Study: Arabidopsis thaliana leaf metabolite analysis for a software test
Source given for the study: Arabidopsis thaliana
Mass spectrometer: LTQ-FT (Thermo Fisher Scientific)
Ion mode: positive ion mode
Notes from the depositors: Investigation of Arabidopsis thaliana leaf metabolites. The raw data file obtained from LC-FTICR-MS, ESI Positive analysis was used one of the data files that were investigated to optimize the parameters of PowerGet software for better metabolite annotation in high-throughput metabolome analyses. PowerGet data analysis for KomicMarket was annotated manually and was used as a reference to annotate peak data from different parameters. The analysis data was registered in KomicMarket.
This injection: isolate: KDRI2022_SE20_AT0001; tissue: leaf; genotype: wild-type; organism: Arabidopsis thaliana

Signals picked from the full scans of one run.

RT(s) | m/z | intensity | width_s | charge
2874 | 236.184 | 4.3e4 | 27 | -
2874 | 235.176 | 2.9e4 | 22 | -
2874 | 915.546 | 1.7e4 | 20 | 1
2876 | 810.416 | 3.8e4 | 83 | -
2876 | 540.613 | 1.6e4 | 70 | -
2876 | 852.528 | 1.4e4 | 11 | 1
2876 | 617.421 | 1.4e4 | 27 | 1
2876 | 847.483 | 1.4e4 | 15 | -
2878 | 653.403 | 8.4e4 | 11 | 1
2878 | 852.548 | 6.0e4 | 13 | 1
2878 | 266.233 | 3.5e4 | 20 | -
2878 | 857.484 | 3.5e4 | 13 | 1
2878 | 379.039 | 2.2e4 | 87 | -
2878 | 857.452 | 1.3e4 | 11 | 1
2880 | 377.042 | 2.8e4 | 45 | -
2880 | 653.391 | 1.7e4 | 11 | 1
2881 | 859.520 | 8.1e4 | 15 | 1
2881 | 854.565 | 7.5e4 | 13 | 1
2881 | 837.538 | 2.1e4 | 11 | 1
2883 | 801.432 | 4.2e4 | 13 | 1
2883 | 794.506 | 3.4e4 | 15 | 1
2883 | 812.517 | 2.6e4 | 16 | 1
2883 | 824.499 | 2.3e4 | 9 | 1
2883 | 400.739 | 1.5e4 | 13 | -
2885 | 824.517 | 8.7e4 | 13 | 1
2885 | 801.459 | 7.1e4 | 13 | 1
2885 | 779.496 | 5.4e4 | 11 | 1
2885 | 796.504 | 5.0e4 | 11 | 1
2885 | 829.473 | 4.6e4 | 15 | 1
2885 | 599.432 | 1.9e4 | 11 | -
2885 | 761.484 | 1.8e4 | 13 | -
2885 | 617.442 | 1.7e4 | 9 | -
2885 | 817.452 | 1.6e4 | 13 | -
2887 | 1065.638 | 1.3e4 | 75 | -
2887 | 556.443 | 1.2e4 | 15 | -
2889 | 986.583 | 1.5e4 | 15 | 1
2891 | 986.607 | 6.2e4 | 19 | 1
2891 | 884.601 | 2.6e4 | 13 | 1
2891 | 991.563 | 2.3e4 | 13 | 1
2891 | 444.766 | 1.9e4 | 15 | 2
